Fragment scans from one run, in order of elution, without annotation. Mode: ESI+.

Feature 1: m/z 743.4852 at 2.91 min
303.153:4 317.174:10 359.216:17 373.198:16 374.200:6 375.213:100 376.216:14 377.140:10 377.225:11 389.192:14 390.196:10 391.208:26 392.212:18 393.162:4 393.223:10 405.187:7 407.202:13 409.214:7

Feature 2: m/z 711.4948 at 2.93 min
313.143:2 317.171:5 318.175:3 319.184:2 331.148:6 357.202:5 358.202:4 359.217:54 360.222:10 371.181:3 373.197:16 374.195:3 375.213:100 376.215:27 377.222:9 402.243:2 405.186:3 407.204:3

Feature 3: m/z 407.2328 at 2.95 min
131.084:15 189.087:12 223.094:47 243.135:12 261.146:27 268.174:12 269.160:14 273.147:12 287.124:29 303.156:100 305.172:16 331.149:21 347.191:19 371.176:14 373.198:24 375.213:18 391.200:12 405.187:58

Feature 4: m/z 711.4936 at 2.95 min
317.172:6 318.173:2 331.150:6 346.130:2 357.202:4 359.218:34 360.220:12 361.196:2 361.223:3 371.176:4 373.161:4 373.197:11 374.198:4 375.214:100 376.217:28 377.225:7 392.205:2 401.225:3

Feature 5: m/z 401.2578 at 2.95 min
149.026:17 151.105:22 164.072:18 175.079:17 185.130:18 209.103:18 213.094:16 213.159:21 239.143:16 263.172:18 283.200:20 287.123:25 333.142:22 339.196:21 341.206:26 359.216:100 360.224:20 399.211:32

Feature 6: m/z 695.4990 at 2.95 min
215.107:4 299.168:3 329.181:3 331.146:5 341.178:3 341.204:4 342.217:3 343.232:3 357.203:7 359.219:100 360.224:23 361.199:6 361.229:4 373.200:4 375.212:9 389.192:8 391.209:12 401.220:3

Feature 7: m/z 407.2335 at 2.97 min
119.085:16 223.092:16 231.100:13 253.118:15 277.143:17 287.126:25 291.099:14 303.156:100 304.157:41 313.181:15 327.160:17 331.151:18 355.186:14 371.187:14 373.197:18 375.212:16 387.173:18 405.186:63

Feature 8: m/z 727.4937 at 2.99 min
357.203:11 359.219:100 360.222:28 361.225:7 373.159:8 373.197:18 375.213:92 376.218:23 377.225:9 387.177:8 389.193:39 390.196:8 391.209:95 392.212:18 393.223:16 417.227:7 421.181:6 725.425:6

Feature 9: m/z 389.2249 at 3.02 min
133.065:34 155.090:33 239.182:30 287.124:31 327.118:81 329.137:49 337.144:73 338.145:38 339.156:92 340.170:31 355.150:62 355.189:97 356.189:45 357.163:64 357.202:30 371.184:44 373.199:33 387.179:100

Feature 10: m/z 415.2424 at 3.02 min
137.008:31 159.085:29 159.112:36 165.091:38 179.117:31 197.134:30 297.185:38 325.174:32 326.189:35 341.174:30 357.203:42 359.161:31 373.159:55 373.196:71 375.213:100 376.216:32 398.202:48 413.160:46

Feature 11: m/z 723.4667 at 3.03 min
273.145:11 317.171:2 353.172:2 355.187:4 357.204:13 358.206:3 359.219:53 360.221:14 371.185:4 373.199:14 374.202:3 375.214:100 376.217:11 387.178:8 389.194:10 390.196:3 391.209:7 392.214:2

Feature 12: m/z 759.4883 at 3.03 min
273.143:18 303.155:18 319.141:14 357.199:20 359.219:76 373.195:30 374.198:17 375.212:100 376.217:23 389.193:32 391.208:17 405.181:26 407.203:80 408.209:17 409.218:20 411.169:17 421.189:26 423.194:25

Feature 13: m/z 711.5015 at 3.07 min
190.097:3 245.147:2 260.137:1 273.145:18 274.149:2 315.196:1 317.169:1 339.193:1 343.183:2 357.203:29 358.206:8 359.218:43 360.220:6 361.229:1 373.196:3 375.214:100 376.217:20 377.222:4

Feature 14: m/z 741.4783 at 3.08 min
190.097:2 273.146:12 339.156:3 355.190:4 357.203:16 358.206:3 359.217:2 373.199:5 375.214:100 376.216:17 387.176:4 389.192:21 390.198:6 391.194:16 392.197:6 393.189:2 393.221:5 407.202:4

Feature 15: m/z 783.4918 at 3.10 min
273.146:33 341.169:16 357.204:29 359.222:13 370.253:6 375.214:100 376.214:29 377.219:6 397.197:22 398.207:11 399.180:6 413.195:6 415.204:14 429.186:9 431.204:65 432.208:21 433.218:21 435.183:16

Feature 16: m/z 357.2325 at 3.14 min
161.096:23 211.145:22 215.147:29 238.161:18 239.148:20 255.177:19 257.153:23 263.171:19 271.210:27 279.177:30 281.185:42 282.202:21 283.204:19 297.182:40 299.202:54 317.209:25 339.193:37 355.189:100

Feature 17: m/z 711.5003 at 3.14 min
190.099:3 245.151:4 273.146:24 274.148:5 317.215:3 339.189:3 354.196:3 357.203:84 358.207:28 359.217:25 360.223:7 361.163:3 361.228:4 363.197:3 363.700:4 375.214:100 376.216:27 377.220:3

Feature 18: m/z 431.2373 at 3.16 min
133.100:14 295.166:23 323.161:40 324.164:13 325.174:21 341.172:48 342.177:20 355.189:16 357.203:27 373.198:14 381.164:15 389.194:32 391.197:19 395.184:19 397.196:100 398.198:30 399.180:16 429.179:44

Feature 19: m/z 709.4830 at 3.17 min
190.094:2 222.087:2 273.145:14 274.148:3 287.159:3 339.192:4 340.195:3 343.225:2 344.227:2 356.190:2 357.204:100 358.207:22 359.219:31 360.221:5 373.197:5 375.214:92 376.218:20 377.222:4

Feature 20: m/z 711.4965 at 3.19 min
273.145:3 274.151:2 287.161:6 303.152:2 343.224:5 356.191:3 357.203:42 358.205:13 359.217:50 360.220:13 361.161:4 361.196:3 373.194:8 375.213:100 376.216:23 377.226:5 389.193:4 391.204:5

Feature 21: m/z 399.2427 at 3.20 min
113.062:32 116.058:46 119.050:32 137.095:34 151.073:33 153.077:33 191.104:45 216.106:33 274.228:32 324.192:33 332.145:34 333.210:38 337.119:32 339.192:47 358.211:42 359.215:100 361.220:37 373.169:47

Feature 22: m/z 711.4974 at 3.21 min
287.161:13 329.207:2 339.193:2 341.210:3 343.222:8 355.191:2 357.204:53 358.205:17 359.219:100 360.221:25 361.225:4 373.200:12 374.198:4 375.213:79 376.215:21 377.222:4 389.193:2 391.212:3

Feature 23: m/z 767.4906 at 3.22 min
287.160:38 357.204:25 359.220:44 373.198:15 375.213:100 376.213:21 389.193:18 397.198:21 398.200:10 399.215:10 401.229:16 415.209:53 416.210:16 417.224:62 418.226:19 431.201:62 432.205:23 433.220:25

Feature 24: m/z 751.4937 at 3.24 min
329.133:7 355.187:10 357.165:8 357.203:13 359.219:100 360.220:25 361.228:6 375.217:17 387.174:8 389.193:49 390.194:7 399.214:6 401.225:10 415.209:31 416.207:6 417.224:24 418.224:8 431.205:6

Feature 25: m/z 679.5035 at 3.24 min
298.190:3 327.196:2 331.190:4 335.222:3 341.207:19 342.211:6 343.182:2 343.225:51 343.275:2 344.227:9 345.203:12 357.204:15 358.203:3 359.219:100 360.222:21 361.228:6 375.209:3 677.441:2

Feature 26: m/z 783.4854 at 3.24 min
329.134:12 345.165:14 355.187:26 373.199:12 375.213:58 387.175:12 389.191:77 390.195:23 391.205:16 397.199:28 401.191:11 415.205:35 417.222:41 431.203:100 432.206:27 433.218:85 434.220:35 435.227:11

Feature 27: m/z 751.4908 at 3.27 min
312.134:3 329.136:6 355.186:4 357.202:6 359.218:100 360.221:17 375.215:5 387.175:7 389.192:48 390.196:7 401.227:5 403.198:3 413.191:5 414.193:4 415.206:10 417.223:26 418.229:3 419.232:5

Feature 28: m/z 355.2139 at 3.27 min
95.088:35 145.101:43 160.125:35 187.151:51 199.146:44 251.177:47 261.161:46 271.212:59 275.166:37 277.135:42 297.182:100 298.181:39 299.200:72 317.206:61 339.195:39 341.207:44 353.166:40 353.231:58

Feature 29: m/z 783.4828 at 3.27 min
329.133:19 355.184:32 375.211:54 376.218:15 387.175:13 389.194:100 390.194:34 391.193:13 397.193:13 398.198:14 415.207:37 416.208:20 417.219:59 418.227:15 419.202:20 431.203:30 432.207:19 433.217:47

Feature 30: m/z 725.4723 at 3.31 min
329.135:4 329.206:7 337.173:5 355.186:6 357.201:10 358.207:4 359.219:100 360.220:20 361.223:6 371.185:6 373.197:7 375.213:30 376.223:5 387.177:19 388.179:9 389.194:82 390.195:14 391.207:10

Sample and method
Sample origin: Cyanobacteria
Mass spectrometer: maXis
Preparation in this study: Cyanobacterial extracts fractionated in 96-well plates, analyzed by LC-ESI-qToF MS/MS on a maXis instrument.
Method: LC-ESI-qToF MS/MS, maXis
Study: Cyanobacteria
